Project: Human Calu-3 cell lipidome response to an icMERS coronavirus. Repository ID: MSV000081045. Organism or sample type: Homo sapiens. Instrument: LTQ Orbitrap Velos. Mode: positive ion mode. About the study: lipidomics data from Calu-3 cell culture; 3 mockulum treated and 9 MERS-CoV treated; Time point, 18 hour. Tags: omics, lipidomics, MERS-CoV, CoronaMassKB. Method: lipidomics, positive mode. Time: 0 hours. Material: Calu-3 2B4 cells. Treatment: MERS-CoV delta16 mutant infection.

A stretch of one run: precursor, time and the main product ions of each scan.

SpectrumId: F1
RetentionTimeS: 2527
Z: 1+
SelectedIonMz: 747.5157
#Ion m/z,height
597.158,0.029
489.898,0.034
463.222,0.096
454.356,0.030
411.322,0.027
334.148,0.027
185.077,0.138
184.073,1.000
146.125,0.028
126.938,0.029
125.000,0.037
117.070,0.038
95.085,0.034
91.053,0.053

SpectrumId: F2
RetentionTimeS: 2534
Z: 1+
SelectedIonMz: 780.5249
#Ion m/z,height
763.668,0.164
762.646,0.837
752.313,0.054
746.657,0.118
744.770,0.089
737.715,0.097
722.578,0.098
721.560,0.280
720.597,0.070
719.610,0.103
706.775,0.046
696.391,0.057
695.107,0.057
693.526,0.044
682.792,0.044
662.717,0.047
657.585,0.066
650.604,0.106
639.615,1.000
621.647,0.148
606.402,0.042
597.705,0.049
559.582,0.056
540.438,0.053
477.546,0.204
339.373,0.069
304.194,0.223
184.090,0.259

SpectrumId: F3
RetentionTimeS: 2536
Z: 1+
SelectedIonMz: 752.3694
#Ion m/z,height
735.499,0.229
734.648,0.493
734.033,0.253
717.702,0.176
716.704,0.085
709.604,0.115
698.663,0.091
694.650,0.225
693.625,0.305
692.590,0.222
676.187,0.212
667.082,0.104
633.416,0.110
623.197,0.086
611.598,0.337
602.920,0.080
587.735,0.096
558.028,0.100
545.587,0.079
536.676,0.088
488.427,0.116
392.299,0.222
364.144,0.080
363.129,0.119
361.227,0.143
279.967,0.106
227.122,0.095
183.968,1.000

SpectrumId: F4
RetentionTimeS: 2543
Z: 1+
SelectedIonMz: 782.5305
#Ion m/z,height
723.489,0.031
641.510,0.031
599.499,0.105
577.523,0.045
184.073,1.000
146.982,0.102

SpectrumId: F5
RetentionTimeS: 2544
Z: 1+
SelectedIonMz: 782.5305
#Ion m/z,height
765.697,0.111
764.635,0.969
753.123,0.073
748.628,0.212
746.646,0.129
745.620,0.069
739.724,0.070
724.763,0.143
723.502,1.000
721.572,0.052
706.904,0.056
697.530,0.048
678.340,0.049
641.605,0.660
599.658,0.167
597.560,0.854
544.377,0.065
542.510,0.045
516.398,0.070
500.350,0.074
476.736,0.048
401.401,0.058
390.370,0.078
375.361,0.076
364.365,0.052
314.308,0.087
304.257,0.055
184.060,0.449

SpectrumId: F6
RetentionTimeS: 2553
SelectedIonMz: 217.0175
#Ion m/z,height
199.149,0.493
194.152,0.054
189.090,0.039
176.067,0.042
175.038,0.147
173.094,0.635
160.022,0.021
159.099,0.037
158.081,0.147
157.051,1.000
155.115,0.695
149.031,0.022
147.120,0.060
130.040,0.035
121.030,0.021
115.031,0.082
114.120,0.127
111.023,0.156
87.056,0.025

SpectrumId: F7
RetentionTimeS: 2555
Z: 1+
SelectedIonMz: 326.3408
#Ion m/z,height
309.236,0.290
308.193,1.000
298.247,0.118
290.175,0.192
285.184,0.127
284.206,0.133
280.188,0.058
270.274,0.057
269.101,0.043
268.112,0.080
267.241,0.124
266.203,0.208
264.184,0.044
251.051,0.444
248.157,0.058
244.956,0.050
239.210,0.049
199.256,0.046
196.177,0.045
194.074,0.075
183.042,0.049
177.067,0.092
170.184,0.041
165.180,0.059
149.170,0.057
133.154,0.047
85.079,0.055
71.054,0.061

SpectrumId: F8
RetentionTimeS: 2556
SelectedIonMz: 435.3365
#Ion m/z,height
418.383,0.093
417.431,1.000
399.422,0.137
393.406,0.100
377.381,0.483
375.351,0.149
369.363,0.064
322.984,0.107
321.072,0.075
309.343,0.126
295.215,0.123
291.241,0.317
290.210,0.345
289.285,0.090
277.128,0.242
276.111,0.362
275.028,0.144
151.040,0.094
149.967,0.076
149.019,0.106
142.051,0.235
141.083,0.239
128.038,0.180
127.045,0.310
123.010,0.062
99.041,0.084
86.049,0.102
85.027,0.151

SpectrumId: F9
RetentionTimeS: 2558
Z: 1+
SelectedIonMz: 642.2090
#Ion m/z,height
634.215,0.097
633.332,0.067
625.561,0.336
624.626,0.490
623.610,0.086
607.246,0.221
593.183,0.893
592.247,0.192
584.574,0.092
583.526,0.045
577.198,0.104
566.717,0.058
530.475,0.046
528.596,0.064
486.533,0.046
484.433,0.045
454.482,0.050
448.257,0.048
445.161,0.463
429.066,0.051
371.194,0.486
363.318,0.061
362.369,0.070
361.383,0.110
355.174,1.000
283.336,0.093
223.114,0.148
207.023,0.049

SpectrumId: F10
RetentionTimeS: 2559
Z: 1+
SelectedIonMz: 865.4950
#Ion m/z,height
865.496,1.000
583.244,0.009
537.257,0.011
527.215,0.099
509.204,0.174
481.230,0.078
463.220,0.101
373.212,0.012
283.019,0.006
198.974,0.005
176.992,0.015
142.948,0.005
124.938,0.010

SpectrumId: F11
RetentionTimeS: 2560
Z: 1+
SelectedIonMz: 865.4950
#Ion m/z,height
848.558,0.021
847.541,0.063
831.610,0.031
527.222,0.080
510.199,0.168
509.202,1.000
481.330,0.025
464.333,0.067
463.259,0.451

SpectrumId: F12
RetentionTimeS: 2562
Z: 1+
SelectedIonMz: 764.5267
#Ion m/z,height
747.706,0.046
746.651,0.785
728.580,0.043
721.543,0.034
704.627,0.031
666.622,0.097
664.552,0.154
623.565,1.000
605.597,0.049
543.490,0.162
541.450,0.319
524.461,0.106
523.732,0.035
503.502,0.068
498.346,0.088
472.403,0.198
463.441,0.028
444.367,0.118
401.259,0.452
390.334,0.188
375.279,0.477
364.246,0.059
341.168,0.028
339.282,0.073
305.297,0.038
279.116,0.032
267.216,0.046
184.016,0.033

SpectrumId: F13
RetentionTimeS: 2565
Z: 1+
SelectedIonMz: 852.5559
#Ion m/z,height
835.668,0.084
834.643,1.000
818.690,0.346
816.707,0.080
806.573,0.035
799.945,0.023
794.627,0.052
793.645,0.045
792.676,0.039
765.606,0.087
754.627,0.030
690.545,0.028
667.756,0.046
653.805,0.023
625.624,0.021
597.283,0.034
497.231,0.020
305.042,0.035
286.942,0.561
183.919,0.040

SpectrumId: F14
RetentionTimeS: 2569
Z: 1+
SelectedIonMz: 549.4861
#Ion m/z,height
549.484,1.000
541.285,0.127
532.503,0.099
531.369,0.575
513.501,0.065
493.438,0.061
491.180,0.058
489.494,0.102
475.498,0.239
451.071,0.047
395.469,0.095
321.239,0.092
313.198,0.246
293.254,0.094
265.200,0.420
247.268,0.102
239.203,0.330
237.131,0.513
219.211,0.160
211.123,0.169
209.130,0.066
163.146,0.046
151.134,0.060
149.025,0.100
136.939,0.105
134.991,0.197
123.001,0.120
121.004,0.078

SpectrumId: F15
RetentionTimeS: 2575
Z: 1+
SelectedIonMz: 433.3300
#Ion m/z,height
415.340,0.049
320.916,0.025
307.160,0.286
293.114,0.308
289.072,0.952
275.078,1.000
274.117,0.064
195.097,0.039
166.966,0.029
148.899,0.286
141.016,0.779
127.019,0.721
99.091,0.228
85.034,0.518

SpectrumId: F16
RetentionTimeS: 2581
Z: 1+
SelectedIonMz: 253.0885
#Ion m/z,height
236.218,0.140
235.235,0.999
225.159,0.072
217.187,0.186
211.000,0.774
209.785,0.031
207.189,0.054
196.215,0.260
195.009,1.000
193.088,0.395
189.171,0.021
179.154,0.059
178.154,0.032
177.042,0.046
175.099,0.066
168.941,0.047
165.138,0.055
161.140,0.022
153.064,0.024
150.878,0.091
147.125,0.033
138.071,0.039
137.091,0.055
135.058,0.026
123.158,0.057
111.052,0.027
109.128,0.060
59.018,0.317

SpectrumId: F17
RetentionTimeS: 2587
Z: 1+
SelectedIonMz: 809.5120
#Ion m/z,height
680.168,0.023
632.655,0.026
624.505,0.131
594.825,0.024
594.326,0.025
593.625,0.024
526.194,0.025
450.948,0.025
314.288,0.022
313.172,0.021
311.294,0.028
278.767,0.023
234.921,0.022
227.202,0.034
227.118,0.023
185.076,0.092
184.073,1.000
180.144,0.023
177.863,0.023
167.980,0.028
121.105,0.023

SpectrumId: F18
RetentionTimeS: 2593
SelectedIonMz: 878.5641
#Ion m/z,height
867.775,0.130
861.904,0.039
861.294,0.038
860.575,0.629
853.500,0.047
842.842,0.049
820.768,0.054
819.807,0.065
818.640,0.159
794.008,0.046
791.717,0.085
790.558,0.056
766.790,0.047
735.640,0.040
732.770,0.067
731.422,0.045
721.044,0.046
625.520,0.037
605.823,0.049
601.596,0.037
599.579,0.036
579.990,0.037
577.669,0.040
545.225,0.049
489.450,0.039
367.153,0.064
287.870,0.046
286.971,1.000

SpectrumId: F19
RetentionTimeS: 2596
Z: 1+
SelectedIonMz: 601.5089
#Ion m/z,height
584.558,0.048
583.519,0.083
565.772,0.027
543.536,0.035
542.800,0.022
407.495,0.027
369.375,0.025
368.411,0.028
361.227,0.023
345.306,0.025
344.376,0.022
315.279,0.598
314.298,1.000
313.296,0.642
270.323,0.079
269.268,0.059
204.141,0.039
203.111,0.034

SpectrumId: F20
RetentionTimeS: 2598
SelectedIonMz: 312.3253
#Ion m/z,height
312.383,0.007
312.326,1.000
312.277,0.011
312.233,0.795
312.187,0.005
312.166,0.006
312.153,0.008
312.120,0.006
311.292,0.010
311.261,0.007

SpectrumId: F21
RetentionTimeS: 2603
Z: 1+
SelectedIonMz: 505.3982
#Ion m/z,height
496.889,0.142
489.215,0.029
488.452,0.199
487.469,1.000
477.683,0.045
473.509,0.032
469.558,0.183
463.419,0.045
461.346,0.040
459.416,0.044
449.431,0.068
447.403,0.101
446.436,0.053
445.434,0.118
439.254,0.031
431.426,0.049
429.442,0.033
423.258,0.035
421.360,0.030
417.488,0.069
408.157,0.041
407.314,0.162
393.150,0.029
389.407,0.046
377.410,0.037
217.203,0.031
193.200,0.041
137.043,0.031

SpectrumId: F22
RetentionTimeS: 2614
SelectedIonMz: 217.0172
#Ion m/z,height
199.102,0.616
198.239,0.114
189.159,0.027
182.030,0.052
176.041,0.062
175.128,0.126
173.082,0.438
159.999,0.023
159.018,0.081
157.936,0.048
157.042,1.000
155.033,0.448
134.995,0.050
115.032,0.051
111.127,0.096
82.955,0.027

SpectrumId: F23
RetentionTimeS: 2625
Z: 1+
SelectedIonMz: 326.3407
#Ion m/z,height
308.284,1.000
298.329,0.220
291.271,0.202
290.155,0.131
284.328,0.128
280.227,0.143
268.188,0.121
267.158,0.186
266.137,0.342
256.277,0.056
252.176,0.133
251.099,0.171
242.254,0.218
238.203,0.096
237.192,0.053
234.279,0.052
214.268,0.091
200.149,0.139
194.116,0.073
191.218,0.057
186.227,0.092
183.096,0.077
149.114,0.071
142.150,0.065
139.076,0.053
135.118,0.059
111.111,0.114
83.104,0.086

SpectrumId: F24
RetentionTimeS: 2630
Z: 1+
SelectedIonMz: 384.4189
#Ion m/z,height
367.307,0.060
366.397,0.829
356.415,0.062
337.401,0.036
328.331,0.032
323.295,0.052
300.289,0.094
268.270,0.158
240.201,0.077
216.230,0.072
212.202,1.000
184.217,0.069
175.125,0.034
156.155,0.066
102.950,0.049

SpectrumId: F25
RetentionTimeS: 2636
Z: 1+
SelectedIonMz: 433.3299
#Ion m/z,height
416.440,0.025
415.417,0.078
320.994,0.037
307.222,0.189
293.184,0.204
289.151,0.901
275.121,1.000
167.007,0.021
149.000,0.553
141.081,0.662
127.044,0.522
99.076,0.185
85.077,0.340

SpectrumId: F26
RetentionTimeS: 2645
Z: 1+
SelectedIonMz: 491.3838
#Ion m/z,height
474.320,0.112
473.403,1.000
463.477,0.050
455.294,0.100
446.537,0.030
443.537,0.026
435.398,0.041
433.439,0.120
431.444,0.292
429.437,0.041
427.522,0.028
417.373,0.029
403.300,0.041
389.340,0.047
363.426,0.039
361.399,0.026
349.428,0.032
319.248,0.044
275.291,0.023
271.169,0.030
239.186,0.035
205.075,0.037
165.062,0.047
154.864,0.094
151.120,0.036
149.055,0.055
137.109,0.038
123.028,0.053

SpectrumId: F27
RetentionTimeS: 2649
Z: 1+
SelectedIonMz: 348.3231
#Ion m/z,height
333.851,0.191
331.323,0.324
330.272,1.000
320.295,0.100
313.121,0.119
307.035,0.076
306.122,0.339
305.102,0.291
303.257,0.063
302.352,0.075
288.213,0.345
278.172,0.072
268.094,0.095
266.972,0.079
266.165,0.065
260.302,0.088
248.163,0.074
230.166,0.272
229.170,0.215
208.122,0.111
182.236,0.062
176.019,0.082
167.176,0.077
135.175,0.058
127.060,0.078
119.077,0.103
112.092,0.079
108.995,0.052

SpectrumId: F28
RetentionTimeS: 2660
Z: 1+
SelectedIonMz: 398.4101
#Ion m/z,height
381.301,0.249
380.415,1.000
370.447,0.032
368.411,0.161
364.335,0.026
357.245,0.020
356.309,0.047
353.403,0.026
351.656,0.031
342.401,0.069
340.351,0.056
338.392,0.069
325.246,0.028
323.360,0.025
321.235,0.027
317.294,0.021
309.351,0.038
299.211,0.306
267.092,0.026
255.153,0.029
241.285,0.020
213.138,0.024
199.089,0.053
171.068,0.031

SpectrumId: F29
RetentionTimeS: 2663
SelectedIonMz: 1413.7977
#Ion m/z,height
1268.873,0.151
1267.964,0.738
1266.906,1.000
1265.875,0.125
1047.762,0.133
901.790,0.224
900.788,0.113
697.382,0.207
696.343,0.241

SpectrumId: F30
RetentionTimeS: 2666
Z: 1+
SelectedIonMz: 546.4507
#Ion m/z,height
529.373,0.714
528.358,0.567
519.277,0.026
518.447,0.023
516.493,0.040
511.500,0.093
502.238,0.039
501.353,0.089
500.369,0.032
497.459,0.033
488.469,0.080
487.459,0.029
473.346,0.023
451.027,0.020
448.437,0.023
447.309,1.000
446.191,0.037
362.015,0.026
350.076,0.021
307.190,0.026
306.090,0.038
223.997,0.021
181.100,0.024

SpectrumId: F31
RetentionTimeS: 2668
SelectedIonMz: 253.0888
#Ion m/z,height
236.283,0.132
235.160,1.000
234.164,0.023
221.099,0.021
217.093,0.118
211.030,0.496
207.234,0.108
197.150,0.063
196.147,0.258
195.031,0.622
194.159,0.044
192.947,0.387
189.044,0.030
181.175,0.021
169.033,0.056
161.119,0.030
156.173,0.023
151.018,0.049
138.098,0.075
122.977,0.027
111.026,0.031
109.046,0.052
98.055,0.026

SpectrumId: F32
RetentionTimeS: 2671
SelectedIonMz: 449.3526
#Ion m/z,height
432.418,0.052
431.416,0.736
430.669,0.067
413.491,0.110
391.395,0.153
389.299,0.062
309.176,1.000
308.167,0.725
307.150,0.229
291.080,0.422
290.122,0.427
289.077,0.217
167.905,0.066
166.896,0.074
150.962,0.081
149.975,0.104
148.926,0.121
143.010,0.155
142.037,0.632
141.005,0.787
137.025,0.051
123.072,0.106
109.054,0.063
100.055,0.091
99.087,0.240
86.016,0.187
85.022,0.378
83.111,0.056

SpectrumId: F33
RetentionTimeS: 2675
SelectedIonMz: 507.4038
#Ion m/z,height
490.544,0.107
489.517,1.000
479.419,0.039
471.385,0.074
464.445,0.034
463.365,0.035
461.511,0.076
451.481,0.034
448.410,0.054
447.410,0.163
446.343,0.043
445.503,0.038
433.526,0.023
431.497,0.023
419.375,0.032
409.261,0.156
388.426,0.034
387.365,0.034
377.308,0.032
341.304,0.034
329.320,0.049
327.796,0.040
317.282,0.028
273.220,0.025
253.303,0.034
193.162,0.026
183.057,0.024
123.113,0.047

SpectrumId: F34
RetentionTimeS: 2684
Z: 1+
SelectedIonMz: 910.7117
#Ion m/z,height
894.524,0.065
893.667,0.081
892.679,0.171
852.667,0.078
850.986,0.074
826.724,0.071
825.456,0.073
823.677,0.081
808.407,0.050
775.049,0.060
767.514,0.062
701.590,0.059
700.455,0.080
668.614,0.092
651.556,0.055
650.486,1.000
649.612,0.296
648.501,0.408
634.446,0.070
629.214,0.074
628.239,0.075
506.304,0.054
470.929,0.049
340.310,0.067
286.080,0.058
285.078,0.136
284.043,0.049
283.081,0.136

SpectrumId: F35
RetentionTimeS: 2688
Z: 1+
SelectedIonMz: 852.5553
#Ion m/z,height
835.649,0.109
834.655,0.788
818.725,0.219
817.694,0.089
816.662,0.071
793.637,0.114
792.625,0.105
775.542,0.034
767.526,0.041
766.674,0.093
765.598,0.814
734.771,0.037
726.763,0.036
724.446,0.059
700.658,0.118
693.455,0.032
690.638,0.061
686.637,0.034
674.543,0.048
667.578,0.098
653.737,0.129
579.852,0.041
549.115,0.036
509.496,0.079
469.446,0.150
451.435,0.038
406.477,0.268
183.995,1.000

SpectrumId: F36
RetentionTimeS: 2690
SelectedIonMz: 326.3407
#Ion m/z,height
309.214,0.476
308.228,1.000
291.321,0.164
290.305,0.151
284.319,0.303
281.304,0.120
280.200,0.147
270.256,0.111
268.317,0.213
267.176,0.212
266.229,0.326
264.206,0.077
256.252,0.073
252.169,0.120
250.985,0.554
231.170,0.077
227.244,0.052
214.168,0.058
211.039,0.070
183.087,0.111
175.008,0.132
151.011,0.051
138.110,0.068
137.127,0.056
123.123,0.053
111.124,0.055
109.985,0.057
95.072,0.069

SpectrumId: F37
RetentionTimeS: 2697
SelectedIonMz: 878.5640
#Ion m/z,height
861.715,0.126
860.677,0.394
859.370,0.066
845.094,0.044
820.740,0.036
819.773,0.050
818.847,0.051
797.945,0.058
792.559,0.042
791.616,0.275
700.751,0.080
623.775,0.049
620.563,0.040
618.689,0.202
610.758,0.036
604.703,0.046
599.730,0.080
597.472,0.040
579.769,0.036
529.334,0.052
496.444,0.036
477.446,0.036
470.362,0.049
469.489,0.079
459.763,0.042
432.449,0.052
286.943,1.000
184.131,0.079

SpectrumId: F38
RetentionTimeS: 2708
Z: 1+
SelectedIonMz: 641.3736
#Ion m/z,height
624.660,0.068
623.585,0.105
583.612,0.021
517.496,1.000
495.495,0.139
469.444,0.027
195.004,0.026

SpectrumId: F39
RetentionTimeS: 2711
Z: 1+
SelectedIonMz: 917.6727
#Ion m/z,height
806.256,0.051
593.291,0.055
557.886,0.047
471.335,0.635
470.332,1.000
469.329,0.470
437.195,0.068
311.043,0.043
311.022,0.051
286.990,0.093
283.806,0.052
265.163,0.055
244.940,0.050
184.074,0.064

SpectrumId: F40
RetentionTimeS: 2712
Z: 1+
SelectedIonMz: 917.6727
#Ion m/z,height
471.337,0.530
470.352,1.000
469.365,0.551

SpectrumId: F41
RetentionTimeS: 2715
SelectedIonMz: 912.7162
#Ion m/z,height
899.515,0.072
895.649,0.216
894.596,0.300
853.482,0.115
852.721,0.085
838.563,0.129
827.680,0.102
826.526,0.189
825.629,0.216
793.710,0.316
759.863,0.099
671.480,0.142
670.607,0.135
652.717,1.000
639.826,0.074
627.500,0.093
625.462,0.074
608.149,0.203
600.260,0.082
572.229,0.124
548.317,0.096
470.356,0.089
466.370,0.164
414.271,0.071
358.289,0.132
340.396,0.074
313.168,0.115
255.191,0.073

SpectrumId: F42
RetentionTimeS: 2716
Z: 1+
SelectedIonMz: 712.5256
#Ion m/z,height
695.466,0.050
694.730,0.031
653.415,0.044
571.520,0.038
426.390,0.027
184.014,1.000

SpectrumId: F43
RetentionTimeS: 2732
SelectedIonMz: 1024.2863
#Ion m/z,height
1007.450,0.042
1006.739,0.022
668.308,0.332
650.331,1.000
622.469,0.024
340.052,0.111

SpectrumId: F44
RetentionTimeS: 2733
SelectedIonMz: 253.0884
#Ion m/z,height
236.202,0.129
235.206,0.987
234.278,0.042
225.151,0.073
211.029,0.573
208.235,0.028
207.246,0.101
197.070,0.039
196.088,0.139
195.004,1.000
193.053,0.385
189.178,0.026
179.181,0.034
178.190,0.048
177.086,0.069
171.158,0.035
169.004,0.077
165.208,0.035
155.037,0.047
151.068,0.105
141.104,0.029
138.045,0.080
137.124,0.025
129.109,0.024
123.038,0.073
109.131,0.026

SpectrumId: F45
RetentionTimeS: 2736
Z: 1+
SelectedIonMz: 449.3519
#Ion m/z,height
431.452,0.451
391.415,0.130
389.442,0.038
351.334,0.021
337.338,0.021
309.254,0.557
308.234,0.454
307.251,0.136
291.160,0.729
290.203,0.888
289.074,0.427
168.155,0.023
167.045,0.027
165.142,0.028
151.074,0.064
149.974,0.066
148.998,0.083
143.062,0.177
142.094,0.888
141.074,1.000
123.140,0.033
100.053,0.143
99.045,0.317
87.058,0.040
85.041,0.424

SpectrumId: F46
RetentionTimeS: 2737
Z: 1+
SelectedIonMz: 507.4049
#Ion m/z,height
498.400,0.038
495.333,0.025
490.377,0.169
489.457,1.000
488.440,0.104
479.548,0.022
477.496,0.029
475.361,0.027
471.500,0.117
465.290,0.049
461.544,0.083
451.368,0.040
448.449,0.053
447.374,0.076
433.464,0.044
410.344,0.033
409.240,0.032
408.354,0.026
407.428,0.037
391.351,0.027
379.385,0.023
349.274,0.023
329.217,0.027
292.299,0.024
271.053,0.032
253.043,0.049
225.064,0.030
150.993,0.026

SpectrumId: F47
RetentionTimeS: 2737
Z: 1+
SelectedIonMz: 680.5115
#Ion m/z,height
186.078,0.127
185.077,0.294
184.074,1.000
125.000,0.048

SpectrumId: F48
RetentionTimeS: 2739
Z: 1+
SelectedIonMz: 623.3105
#Ion m/z,height
606.360,1.000
605.730,0.380
604.690,0.153
588.631,0.036
587.664,0.023
580.276,0.020
567.497,0.112
565.702,0.043
563.527,0.026
561.670,0.023
511.355,0.022
371.065,0.110
367.298,0.022
339.352,0.034
322.116,0.645
313.312,0.050
267.200,0.870
193.149,0.025
151.170,0.020
137.121,0.032

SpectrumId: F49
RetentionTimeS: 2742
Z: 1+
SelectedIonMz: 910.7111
#Ion m/z,height
893.705,0.123
892.775,0.067
875.830,0.054
851.670,0.054
850.258,0.067
834.539,0.053
824.499,0.048
791.640,0.058
763.664,0.052
713.783,0.039
688.737,0.039
666.574,0.059
651.585,0.143
650.561,1.000
649.549,0.594
648.603,0.302
647.579,0.090
628.621,0.092
627.766,0.078
626.520,0.056
470.459,0.061
469.374,0.120
369.343,0.040
357.036,0.039
343.286,0.041
285.016,0.072
284.081,0.107
283.015,0.323

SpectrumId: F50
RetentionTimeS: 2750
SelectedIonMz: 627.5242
#Ion m/z,height
610.350,0.063
609.505,0.102
585.018,0.036
571.594,0.031
569.487,0.068
568.748,0.021
567.532,0.025
553.540,0.027
541.023,0.026
469.384,0.063
395.428,0.028
341.290,0.689
340.288,1.000
339.286,0.575
314.992,0.204
314.350,0.087
287.185,0.022
271.242,0.028
270.286,0.057
269.219,0.049
265.265,0.027
247.207,0.023
204.103,0.045
203.117,0.029
201.057,0.024
171.039,0.024
157.053,0.021

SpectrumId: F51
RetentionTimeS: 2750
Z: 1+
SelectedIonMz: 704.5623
#Ion m/z,height
686.600,0.066
185.970,0.110
184.986,0.159
183.979,1.000
